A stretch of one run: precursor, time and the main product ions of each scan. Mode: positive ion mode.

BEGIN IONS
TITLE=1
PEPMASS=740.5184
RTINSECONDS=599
740.5157 100
738.7612 34
738.5212 12
738.0182 11
737.4946 11
737.3892 11
682.8130 12
641.4194 17
403.1682 12
248.1660 11
END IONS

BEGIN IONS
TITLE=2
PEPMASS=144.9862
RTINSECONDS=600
133.9557 7
131.9598 69
123.9633 3
121.9644 100
117.9778 3
115.9612 3
99.9948 2
90.9278 3
END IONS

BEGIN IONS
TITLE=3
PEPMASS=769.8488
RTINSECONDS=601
769.8513 100
765.9144 13
717.3942 13
684.9778 10
603.0388 11
547.8625 11
452.7791 11
402.9705 10
281.0993 12
263.1222 11
END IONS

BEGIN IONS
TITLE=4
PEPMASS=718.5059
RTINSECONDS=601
718.5044 100
715.0223 12
663.4485 25
551.3475 18
495.2582 17
473.3102 12
467.3117 12
383.1400 13
345.2275 13
327.0730 13
END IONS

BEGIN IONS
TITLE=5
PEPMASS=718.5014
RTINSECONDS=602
718.5018 100
716.5319 11
674.4705 11
665.4360 11
664.4574 11
663.4490 12
656.4579 10
597.6790 14
495.2656 11
320.8790 11
END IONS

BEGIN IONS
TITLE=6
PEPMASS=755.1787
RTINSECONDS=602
755.1871 100
753.0231 11
697.4925 11
643.4130 10
621.4160 10
575.3826 9
487.3276 15
445.2922 10
247.8292 11
117.0869 11
END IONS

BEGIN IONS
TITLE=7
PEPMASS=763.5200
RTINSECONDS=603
763.5162 8
706.4953 12
706.1451 16
627.4250 7
517.3812 8
391.3109 7
368.7295 8
165.0977 7
102.0741 7
101.0692 100
END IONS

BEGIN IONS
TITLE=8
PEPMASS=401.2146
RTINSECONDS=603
399.3084 100
390.7063 6
389.7126 10
354.1758 6
352.6806 30
262.0620 7
262.0400 7
191.1314 9
159.9841 10
90.9761 6
END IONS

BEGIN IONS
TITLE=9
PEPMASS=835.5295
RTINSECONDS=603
833.9008 8
833.2247 12
831.6655 6
831.5666 5
740.8583 5
644.8562 5
337.2304 5
175.0868 5
174.0804 11
173.0794 100
END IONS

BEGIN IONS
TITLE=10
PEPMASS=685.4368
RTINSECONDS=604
685.4365 100
END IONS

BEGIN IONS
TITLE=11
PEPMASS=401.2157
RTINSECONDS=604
399.3061 100
360.1909 10
354.1732 20
353.6756 23
353.1810 8
352.6778 67
338.6678 9
278.0754 12
262.0526 18
117.9566 8
END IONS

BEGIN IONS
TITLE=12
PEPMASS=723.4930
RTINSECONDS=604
721.1566 8
687.4421 4
686.4402 33
685.4361 100
664.4523 7
663.4514 20
607.3923 7
551.3293 5
495.2609 8
439.1985 5
END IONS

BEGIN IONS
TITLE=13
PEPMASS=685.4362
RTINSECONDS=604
685.4363 100
665.4584 1
END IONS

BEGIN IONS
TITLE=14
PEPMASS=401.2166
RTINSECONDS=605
399.3052 100
399.2696 13
390.7180 11
360.1907 11
355.1768 10
353.1778 13
352.6765 46
324.6541 19
278.0806 14
115.9611 17
END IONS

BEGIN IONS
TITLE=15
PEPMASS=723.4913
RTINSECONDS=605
721.4890 5
721.1637 4
687.4431 6
686.4404 27
685.4372 100
664.4587 5
663.4519 14
607.3873 6
551.3270 9
495.2658 8
END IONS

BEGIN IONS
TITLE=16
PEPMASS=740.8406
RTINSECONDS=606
740.8386 100
738.7620 21
738.4897 16
685.4189 26
652.9702 12
575.4244 13
383.1984 12
366.2468 13
355.1048 13
340.2367 14
END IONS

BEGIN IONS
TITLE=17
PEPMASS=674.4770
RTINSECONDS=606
674.4760 100
672.8411 10
671.4705 7
671.3273 6
578.7844 7
309.1714 6
282.0831 7
243.9780 7
101.0726 7
81.0298 9
END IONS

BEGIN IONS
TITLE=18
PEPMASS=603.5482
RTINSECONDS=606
603.5444 100
601.5444 9
601.4628 12
601.4177 17
505.3689 9
379.0022 8
335.2120 9
204.9158 8
201.1278 9
106.9622 8
END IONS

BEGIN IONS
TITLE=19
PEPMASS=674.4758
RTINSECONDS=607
674.4758 100
672.7838 8
671.8057 8
603.5360 6
575.3969 7
525.3242 6
458.6883 8
311.2994 6
178.0609 6
163.0638 8
END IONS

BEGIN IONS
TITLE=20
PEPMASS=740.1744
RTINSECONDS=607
740.1714 100
738.2588 21
737.5106 19
725.0135 15
583.4222 14
509.3500 14
275.0248 13
273.1895 15
239.0862 15
217.1129 18
END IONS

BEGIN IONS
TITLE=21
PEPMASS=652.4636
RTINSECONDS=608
652.4664 100
650.6498 17
650.4574 13
649.9839 14
649.4601 24
413.2639 15
359.2199 15
340.2633 15
280.2041 15
266.1436 13
END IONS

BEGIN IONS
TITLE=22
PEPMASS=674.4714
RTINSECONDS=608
674.4793 100
672.1275 23
671.5941 10
671.5654 10
514.2623 13
398.1522 10
341.1594 11
317.0946 13
235.1593 11
233.1648 11
END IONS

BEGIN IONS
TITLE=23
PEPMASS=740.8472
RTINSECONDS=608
740.8382 100
738.9983 32
738.7562 45
738.5133 14
738.2552 12
736.0793 15
699.4929 18
363.1248 12
221.1161 12
215.1313 12
END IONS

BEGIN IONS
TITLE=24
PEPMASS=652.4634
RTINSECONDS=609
652.4600 100
650.0170 8
583.0261 7
535.3441 6
533.3989 6
412.7417 6
307.1558 5
251.1609 6
146.0917 8
114.0400 8
END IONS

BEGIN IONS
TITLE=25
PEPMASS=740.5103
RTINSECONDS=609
740.5007 100
738.7514 26
738.5073 32
737.5086 24
682.3811 17
678.3146 15
659.1995 14
496.3447 14
456.0599 15
137.0561 14
END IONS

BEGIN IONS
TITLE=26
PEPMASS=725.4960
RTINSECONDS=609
725.5017 49
723.6986 10
709.7407 20
708.7592 11
686.4359 49
685.4402 100
383.1460 11
345.0298 12
295.1530 10
104.0818 11
END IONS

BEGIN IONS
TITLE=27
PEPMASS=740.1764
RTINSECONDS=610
740.1790 100
738.5206 34
431.1969 11
336.9715 11
317.8450 11
311.2971 13
235.1787 11
195.1442 11
147.0499 11
108.0842 11
END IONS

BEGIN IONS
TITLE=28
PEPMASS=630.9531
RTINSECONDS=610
630.9513 100
524.3417 15
310.2933 16
302.2134 14
301.0776 17
247.8349 13
169.0304 15
162.9975 15
145.0229 15
122.0354 14
END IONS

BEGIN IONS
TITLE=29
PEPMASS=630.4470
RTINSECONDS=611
630.4506 100
627.9779 11
627.4270 10
566.1434 12
561.3024 11
397.2792 14
392.2931 11
359.0994 13
331.1665 15
167.0517 14
END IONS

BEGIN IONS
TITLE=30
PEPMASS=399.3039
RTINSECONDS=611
399.3061 100
397.3267 5
397.2762 9
397.1770 5
331.9510 5
209.0769 11
204.9955 5
138.9530 5
133.0846 5
114.0510 5
END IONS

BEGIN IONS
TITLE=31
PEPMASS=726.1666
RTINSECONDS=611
726.1653 81
724.4975 60
724.2504 63
723.9957 20
723.4921 24
686.4308 23
685.4271 100
247.8266 17
215.1507 17
191.8001 16
END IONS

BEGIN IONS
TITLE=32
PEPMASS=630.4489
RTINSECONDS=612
630.4514 100
628.3807 10
627.9910 14
627.9017 12
624.2054 10
357.0008 9
253.1011 9
231.9314 11
223.0824 10
197.0868 10
END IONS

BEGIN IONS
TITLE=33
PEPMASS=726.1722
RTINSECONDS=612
724.4955 24
724.2498 43
723.9924 26
723.7482 21
723.4886 16
687.4539 14
686.4408 28
685.4410 100
422.3029 13
409.2663 14
END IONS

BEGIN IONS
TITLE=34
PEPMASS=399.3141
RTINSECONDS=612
397.2898 100
395.9643 87
359.9857 82
323.1393 74
321.1631 63
319.9135 66
233.0396 74
215.2209 74
185.9473 90
113.0567 90
END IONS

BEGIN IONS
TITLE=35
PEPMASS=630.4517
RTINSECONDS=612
630.4507 100
628.3528 11
627.9371 11
627.4366 8
627.3968 8
570.5428 9
465.3242 10
422.9994 8
389.1985 11
332.7043 9
END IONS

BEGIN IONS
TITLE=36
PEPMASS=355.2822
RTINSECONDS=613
355.2805 100
353.3511 13
353.1778 8
223.2077 10
209.0843 7
195.0941 6
176.1317 7
137.0564 6
123.0505 8
80.9443 7
END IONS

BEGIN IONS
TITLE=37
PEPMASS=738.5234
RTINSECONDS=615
736.7283 44
736.4940 100
735.4847 60
735.1758 49
734.5010 38
607.3525 38
540.9725 40
473.2990 45
383.2419 43
315.0191 39
END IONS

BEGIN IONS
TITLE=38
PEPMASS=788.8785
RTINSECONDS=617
788.8769 100
787.2277 59
787.1818 41
747.7694 40
641.0865 44
625.0059 41
569.8877 52
244.1638 40
117.0854 40
108.0827 43
END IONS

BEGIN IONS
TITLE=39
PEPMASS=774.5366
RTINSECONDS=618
774.5276 100
771.4372 17
771.2755 21
738.5195 11
726.4869 11
725.4949 12
607.1057 13
411.2967 12
369.1388 10
221.1134 12
END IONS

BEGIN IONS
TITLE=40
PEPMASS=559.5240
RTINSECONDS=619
559.5176 100
557.5320 8
557.2668 8
404.0464 7
390.8910 7
282.2839 12
277.0969 8
217.1151 10
123.1087 7
123.0422 10
END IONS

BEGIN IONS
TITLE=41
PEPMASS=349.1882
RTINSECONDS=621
349.1888 100
347.1820 14
347.1656 13
303.1415 10
292.1604 8
286.9912 10
220.1639 15
203.0524 7
186.0896 8
160.9712 8
END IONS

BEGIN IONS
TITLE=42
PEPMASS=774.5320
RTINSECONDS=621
774.5240 100
770.0981 8
768.9810 9
763.6293 7
725.5049 8
713.3530 9
643.5483 10
559.5167 10
543.1161 9
538.3595 8
END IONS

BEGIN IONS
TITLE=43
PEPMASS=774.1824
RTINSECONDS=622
772.1327 78
740.9562 75
726.5944 72
681.4564 100
650.3474 72
637.4164 83
344.8806 78
273.1895 81
222.9640 72
195.0185 72
END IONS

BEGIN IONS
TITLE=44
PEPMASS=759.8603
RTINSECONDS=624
759.8509 100
758.3231 26
736.4975 13
678.1953 15
517.1409 11
431.7759 11
325.2158 11
237.0207 11
173.1185 11
101.0676 14
END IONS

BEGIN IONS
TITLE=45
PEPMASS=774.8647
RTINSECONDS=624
774.8573 100
772.8765 17
772.2747 18
771.6301 35
700.8853 53
598.4230 19
367.1796 18
315.8704 19
305.8736 19
165.0517 17
END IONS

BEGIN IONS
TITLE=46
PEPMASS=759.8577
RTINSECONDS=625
759.8483 100
757.8826 13
757.7884 11
757.3838 15
479.0170 11
471.0187 10
431.2631 12
351.1951 10
331.8733 11
96.9229 12
END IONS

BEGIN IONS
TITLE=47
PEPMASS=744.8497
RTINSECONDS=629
744.8464 100
741.5251 15
737.5073 14
728.0112 14
716.7505 20
678.2916 16
438.3502 15
323.0466 14
238.0224 15
214.2362 15
END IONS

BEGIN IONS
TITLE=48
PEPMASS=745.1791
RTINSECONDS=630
745.1791 100
743.5180 17
743.3104 14
560.2415 15
395.2595 16
306.2045 14
215.1474 15
193.0874 14
108.0909 14
87.0426 14
END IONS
